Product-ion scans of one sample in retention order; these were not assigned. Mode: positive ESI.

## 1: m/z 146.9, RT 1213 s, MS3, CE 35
(69.0,999); (74.0,153); (107.2,31); (128.9,594)

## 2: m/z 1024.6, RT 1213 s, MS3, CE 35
(465.4,98); (524.6,162); (542.6,113); (559.6,219); (560.4,390); (625.3,105); (635.6,313); (669.5,147); (670.4,430); (671.3,137); (706.5,225); (723.1,102); (746.7,162); (763.5,148); (781.5,237); (797.7,115); (798.5,478); (799.6,168); (816.6,260); (823.6,200); (835.3,350); (852.6,174); (859.3,150); (877.7,285); (892.6,100); (953.6,167); (988.5,911); (1006.5,999)

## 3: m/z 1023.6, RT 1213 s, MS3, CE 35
(368.2,148); (430.4,141); (465.3,245); (505.5,247); (541.3,172); (559.5,62); (612.9,99); (652.5,117); (670.2,99); (722.1,979); (723.5,133); (793.4,281); (797.2,146); (815.4,999); (851.3,371); (889.0,80); (891.0,688); (899.3,340); (971.4,265); (988.5,599); (1005.4,478); (1006.6,675); (1007.4,103)

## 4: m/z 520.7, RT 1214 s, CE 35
(173.2,37); (190.0,264); (257.1,100); (301.2,152); (319.1,280); (337.2,324); (338.1,43); (354.3,49); (399.2,59); (401.3,29); (403.3,54); (407.8,277); (408.4,92); (416.7,391); (417.4,114); (426.3,176); (430.1,126); (431.3,28); (445.7,36); (448.3,201); (455.0,49); (463.3,25); (465.2,559); (466.3,42); (489.4,42); (503.2,690); (504.0,119); (511.9,999)

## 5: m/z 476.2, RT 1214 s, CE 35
(146.9,31); (165.0,173); (183.0,999); (344.2,26); (344.8,390); (357.5,26); (443.8,21); (458.2,33)

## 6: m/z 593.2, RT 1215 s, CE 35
(252.9,101); (258.4,40); (297.6,44); (299.3,43); (324.6,95); (372.5,199); (431.3,999); (460.7,212); (485.3,409); (557.0,89)

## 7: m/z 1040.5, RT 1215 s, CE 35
(465.3,47); (559.4,37); (576.3,34); (593.4,35); (687.4,51); (688.3,35); (704.5,97); (705.5,85); (722.4,153); (723.5,89); (797.9,40); (798.6,39); (815.7,71); (816.7,29); (832.6,34); (833.5,55); (834.4,29); (851.5,139); (852.6,140); (908.4,70); (909.5,36); (927.6,29); (988.3,28); (1005.5,50); (1006.4,144); (1007.5,37); (1023.4,999); (1024.5,983)

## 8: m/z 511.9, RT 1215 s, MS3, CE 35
(257.2,606); (319.2,64); (320.1,67); (329.2,65); (330.4,192); (337.5,40); (377.4,104); (399.3,768); (431.1,130); (454.5,497); (465.3,225); (485.5,187); (494.3,999); (503.1,456); (503.9,653)

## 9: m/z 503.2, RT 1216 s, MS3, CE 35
(190.9,70); (390.2,761); (391.4,460); (399.3,999); (420.5,182); (437.1,841); (445.8,594); (447.7,138); (463.5,71); (494.1,938)

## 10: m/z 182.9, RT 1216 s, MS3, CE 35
(146.9,482); (165.0,999)

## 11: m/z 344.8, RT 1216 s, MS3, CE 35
(140.8,999); (299.9,217)

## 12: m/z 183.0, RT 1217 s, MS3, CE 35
(146.9,173); (165.0,999)

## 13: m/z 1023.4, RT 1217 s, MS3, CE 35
(443.4,350); (481.3,108); (524.3,345); (593.2,102); (621.8,999); (669.5,226); (686.0,133); (687.6,490); (704.8,202); (722.3,327); (723.5,580); (797.1,300); (815.5,534); (909.5,71); (925.3,157); (930.1,475); (943.8,149); (960.7,288); (962.8,210); (1005.8,635)

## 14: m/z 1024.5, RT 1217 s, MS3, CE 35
(395.2,136); (465.4,153); (466.4,204); (482.2,163); (559.4,143); (588.4,118); (623.6,94); (652.0,91); (671.1,99); (688.7,228); (704.4,81); (705.6,154); (722.4,153); (745.6,106); (764.1,83); (780.0,82); (781.4,179); (798.7,566); (799.6,234); (852.4,318); (859.4,84); (877.1,129); (909.2,97); (943.8,135); (967.2,95); (988.4,575); (989.4,163); (1006.5,999)

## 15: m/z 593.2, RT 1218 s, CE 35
(233.2,89); (246.3,43); (249.4,81); (295.2,229); (299.0,414); (316.9,78); (325.0,291); (367.2,44); (379.3,107); (392.4,81); (410.1,44); (431.1,999); (447.6,52); (457.3,59); (461.0,341); (464.3,111); (481.0,57); (515.5,157); (525.0,250); (532.5,22); (549.0,62); (554.9,142); (556.1,238)

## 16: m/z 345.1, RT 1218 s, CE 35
(136.0,41); (146.9,54); (152.1,56); (164.9,70); (169.2,25); (183.0,999); (185.2,29); (199.1,29); (213.1,59); (229.2,54); (231.0,26); (260.6,37); (270.2,29); (273.3,31); (286.3,49); (310.2,88); (320.1,73); (327.6,72); (330.4,44); (335.8,34); (336.7,26); (339.3,350)

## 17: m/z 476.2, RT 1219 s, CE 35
(146.9,62); (164.8,73); (183.0,999); (344.3,47); (345.0,287); (347.1,28); (458.3,34); (467.0,68)

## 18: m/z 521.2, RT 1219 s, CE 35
(190.1,161); (257.1,83); (301.1,42); (319.0,106); (320.1,42); (337.2,162); (338.2,25); (399.3,38); (407.9,69); (408.5,127); (416.8,201); (417.4,39); (426.2,160); (426.9,81); (430.2,83); (431.3,32); (437.4,28); (448.3,163); (454.8,43); (465.2,382); (466.3,74); (467.4,26); (489.4,48); (503.3,320); (504.0,116); (506.6,24); (512.0,999); (512.8,78)

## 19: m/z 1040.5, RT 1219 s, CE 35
(337.3,30); (465.3,57); (559.7,28); (576.4,38); (577.4,34); (609.3,32); (669.5,30); (682.2,24); (687.4,40); (704.5,75); (705.6,70); (722.3,93); (723.4,138); (781.3,23); (815.1,47); (815.8,25); (816.5,24); (833.6,32); (834.6,55); (851.4,89); (852.5,138); (908.9,75); (909.7,26); (1005.6,65); (1006.5,79); (1022.8,192); (1023.7,852); (1024.6,999)

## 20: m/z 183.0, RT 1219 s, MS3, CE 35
(146.9,999); (165.1,765)

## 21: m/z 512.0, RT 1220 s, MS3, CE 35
(181.0,32); (210.0,78); (257.1,345); (337.3,109); (342.2,64); (390.2,356); (399.0,453); (400.0,35); (407.6,307); (408.4,100); (412.2,64); (413.2,69); (428.5,264); (430.3,78); (431.4,158); (446.1,587); (465.2,648); (466.1,334); (479.5,139); (494.4,554); (503.1,999); (503.8,281)

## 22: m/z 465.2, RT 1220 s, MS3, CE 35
(223.1,334); (239.1,999); (240.1,94); (257.1,510); (337.3,848); (430.3,87); (448.2,94)

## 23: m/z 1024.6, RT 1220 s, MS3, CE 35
(438.2,200); (444.3,172); (480.1,168); (523.3,287); (541.5,45); (559.3,145); (576.3,97); (653.1,45); (669.4,52); (670.2,93); (684.2,242); (763.5,391); (781.4,219); (798.4,357); (816.8,342); (824.7,89); (852.5,213); (877.4,428); (878.4,366); (880.0,238); (925.9,84); (927.9,44); (970.8,174); (987.9,207); (1006.4,999); (1007.3,425)

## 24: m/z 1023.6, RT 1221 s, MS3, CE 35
(374.3,984); (652.4,709); (669.4,348); (797.4,999); (867.9,280); (1006.4,428)

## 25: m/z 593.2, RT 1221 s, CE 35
(251.3,92); (289.2,239); (294.9,224); (295.6,159); (298.8,999); (324.9,438); (327.1,146); (367.7,379); (395.3,231); (408.1,356); (431.1,670); (447.4,92); (460.2,328); (461.0,178); (487.6,217); (496.9,363); (551.2,148); (563.6,222); (576.0,99)

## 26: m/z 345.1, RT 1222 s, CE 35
(164.9,123); (183.0,999); (192.9,39); (201.2,27); (214.5,21); (230.0,20); (254.4,104); (318.1,38); (328.1,25); (336.9,24); (339.2,262)

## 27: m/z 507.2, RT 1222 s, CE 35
(152.0,999); (209.3,324); (344.7,984); (345.3,459); (367.2,100); (426.0,166); (460.4,128)

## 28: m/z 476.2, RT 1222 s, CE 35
(147.0,80); (164.9,60); (183.0,999); (329.2,22); (339.4,28); (344.4,109); (345.1,239); (377.4,22); (441.1,34); (458.3,48); (459.3,24)

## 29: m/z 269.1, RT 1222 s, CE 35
(137.0,999); (138.1,24); (216.1,26); (241.2,60); (251.1,217); (260.4,27)

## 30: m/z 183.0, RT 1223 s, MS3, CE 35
(128.8,243); (165.1,999)

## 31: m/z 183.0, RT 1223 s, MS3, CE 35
(128.7,28); (147.1,868); (165.0,999)

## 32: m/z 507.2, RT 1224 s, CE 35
(147.1,118); (165.2,233); (183.0,999); (212.8,98); (264.4,184); (265.1,122); (287.3,101); (299.9,379); (303.3,48); (324.9,444); (344.8,692); (388.9,121); (409.1,187); (416.0,276); (426.3,691); (461.7,57); (470.5,34); (489.0,725); (493.4,44); (498.7,88); (500.2,28)

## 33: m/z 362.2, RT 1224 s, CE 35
(142.0,41); (162.9,29); (166.2,49); (183.0,46); (185.0,22); (212.8,23); (221.1,31); (228.9,132); (235.0,32); (240.2,52); (243.3,24); (272.0,38); (274.1,62); (281.2,102); (293.3,38); (299.1,36); (302.3,48); (304.8,64); (315.4,22); (316.2,57); (319.3,29); (328.3,115); (335.8,28); (338.4,84); (344.8,999); (345.6,86); (353.1,27); (356.4,34)

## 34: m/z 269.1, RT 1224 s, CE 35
(131.9,27); (137.0,999); (213.2,20); (233.8,28); (251.1,36); (259.0,123)

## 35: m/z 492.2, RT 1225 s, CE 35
(148.0,999); (151.8,57); (165.0,95); (183.1,212); (260.1,36); (311.0,71); (327.4,72); (329.9,85); (330.9,74); (341.3,55); (345.0,289); (359.1,61); (367.0,91); (409.0,244); (426.4,53); (433.5,142); (442.5,560); (443.7,414); (448.2,31); (453.0,167); (455.6,245); (456.3,52); (470.8,543); (474.2,428); (475.6,242); (480.7,373); (481.5,93); (483.5,312)

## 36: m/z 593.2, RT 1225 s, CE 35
(250.0,96); (259.1,54); (263.2,21); (270.2,35); (284.1,99); (295.0,304); (299.0,270); (367.3,102); (378.3,23); (410.0,264); (412.3,122); (419.9,67); (431.1,999); (432.1,572); (460.7,32); (466.4,88); (473.8,25); (496.2,131); (512.8,100); (521.7,130); (550.3,33); (557.1,147); (576.1,94); (585.4,38)

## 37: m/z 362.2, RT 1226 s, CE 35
(179.0,23); (183.0,76); (187.1,22); (213.0,47); (215.1,22); (216.0,31); (217.8,29); (229.1,95); (249.2,24); (272.1,23); (281.3,54); (282.1,38); (286.5,47); (326.7,41); (341.2,42); (344.8,999); (345.4,27); (350.5,165); (353.4,73)

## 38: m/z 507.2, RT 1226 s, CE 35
(183.0,999); (200.1,120); (226.9,62); (268.2,57); (323.4,80); (330.4,114); (345.1,866); (383.3,44); (397.4,35); (417.1,42); (457.6,43); (481.2,244); (488.5,57); (496.4,238); (498.8,246)

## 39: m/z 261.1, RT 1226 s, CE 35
(85.9,79); (129.9,35); (148.0,999); (215.3,46); (226.0,33); (243.1,251)

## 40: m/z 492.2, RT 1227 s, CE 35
(148.0,877); (183.1,137); (201.2,252); (243.1,82); (330.4,227); (331.4,379); (332.3,299); (349.2,250); (358.4,185); (363.5,222); (367.3,219); (383.9,187); (387.6,301); (396.3,204); (426.2,90); (429.4,680); (442.8,816); (474.1,428); (483.3,999)

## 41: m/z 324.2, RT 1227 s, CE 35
(212.1,39); (268.2,999)

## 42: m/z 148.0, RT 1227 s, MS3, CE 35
(101.9,132); (129.9,999)

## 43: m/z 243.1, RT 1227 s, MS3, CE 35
(85.9,250); (95.5,37); (114.2,26); (182.3,45); (187.2,27); (215.0,566); (226.2,999)

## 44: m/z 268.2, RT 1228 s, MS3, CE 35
(184.1,21); (212.0,999); (252.1,72)

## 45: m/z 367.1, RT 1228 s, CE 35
(205.0,999); (317.9,30); (349.1,29); (355.6,35); (357.4,29)

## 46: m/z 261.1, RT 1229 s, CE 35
(86.0,76); (130.0,57); (148.0,999); (215.1,80); (226.2,32); (243.0,365)

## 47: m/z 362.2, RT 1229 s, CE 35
(120.7,46); (148.1,38); (149.1,31); (169.0,30); (183.2,179); (201.0,55); (213.1,33); (214.0,41); (229.0,280); (247.2,70); (259.0,22); (281.2,130); (313.1,41); (316.1,36); (324.4,123); (326.1,33); (340.5,130); (344.3,502); (345.0,999); (347.3,38); (353.5,156)

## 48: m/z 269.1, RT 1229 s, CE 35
(95.2,33); (122.4,55); (137.0,999); (155.2,25); (208.6,48); (225.1,24); (233.1,25); (251.2,133)

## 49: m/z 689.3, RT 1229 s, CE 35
(231.2,198); (258.2,148); (323.8,286); (329.1,541); (347.1,320); (403.2,139); (429.0,506); (509.2,346); (526.8,295); (538.3,113); (541.0,247); (544.3,113); (598.1,784); (671.5,999); (672.3,591)

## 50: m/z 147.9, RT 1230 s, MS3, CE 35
(102.0,93); (130.0,999)

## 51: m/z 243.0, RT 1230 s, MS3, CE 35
(86.2,111); (96.8,28); (129.7,30); (199.2,61); (215.1,999); (226.1,774)

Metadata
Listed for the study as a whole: food metagenome, blank sample
Acquired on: LTQ-FT (Thermo Fisher Scientific)
Run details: organism: food metagenome; food: Pork hum
Project: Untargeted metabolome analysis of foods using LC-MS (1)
